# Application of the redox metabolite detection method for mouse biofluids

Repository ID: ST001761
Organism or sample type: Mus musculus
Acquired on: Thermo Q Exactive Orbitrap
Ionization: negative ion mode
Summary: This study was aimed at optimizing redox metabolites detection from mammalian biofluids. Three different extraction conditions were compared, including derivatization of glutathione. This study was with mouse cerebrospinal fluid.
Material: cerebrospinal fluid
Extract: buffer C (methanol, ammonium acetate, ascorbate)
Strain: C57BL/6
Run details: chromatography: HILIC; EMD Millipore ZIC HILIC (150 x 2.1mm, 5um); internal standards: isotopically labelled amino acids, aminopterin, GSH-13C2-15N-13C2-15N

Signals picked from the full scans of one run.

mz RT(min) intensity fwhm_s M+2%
94.993 18.79 4.0e5 12 -
175.025 18.84 3.7e6 6 -
394.965 18.84 4.7e5 3 7
110.025 18.87 2.4e5 14 -
135.030 18.89 2.9e5 21 -
111.009 18.94 1.6e5 127 -
122.968 18.99 2.5e5 63 -
140.978 18.99 2.5e5 42 -
91.022 19.02 8.8e5 11 -
110.025 19.02 2.2e5 6 -
100.986 19.07 6.4e5 12 -
135.030 19.07 2.8e5 15 -
140.978 19.12 4.4e5 8 -
94.993 19.12 3.5e5 9 -
140.978 19.24 1.2e6 8 -
135.030 19.24 2.7e5 11 -
110.025 19.24 2.5e5 106 -
115.076 19.27 3.4e5 20 -
135.030 19.40 2.9e5 65 -
895.373 19.45 1.6e5 39 -
100.986 19.47 4.9e6 17 -
738.760 19.47 3.6e5 45 -
91.022 19.50 1.0e6 39 -
718.764 19.50 6.3e5 48 -
632.795 19.50 3.9e5 47 -
873.383 19.50 1.7e5 42 -
665.780 19.52 3.9e5 48 -
94.981 19.52 1.5e6 118 -
860.052 19.52 1.9e5 42 -
802.739 19.52 1.7e5 41 -
100.986 19.55 5.3e6 5 -
80.012 19.55 1.6e5 42 -
559.816 19.57 3.2e5 45 -
908.706 19.57 1.9e5 39 -
824.729 19.60 9.2e5 47 -
546.824 19.60 5.7e5 50 -
930.694 19.60 5.4e5 45 -
844.727 19.60 2.8e5 45 -
685.779 19.62 3.7e5 47 -
140.978 19.62 3.9e6 39 -
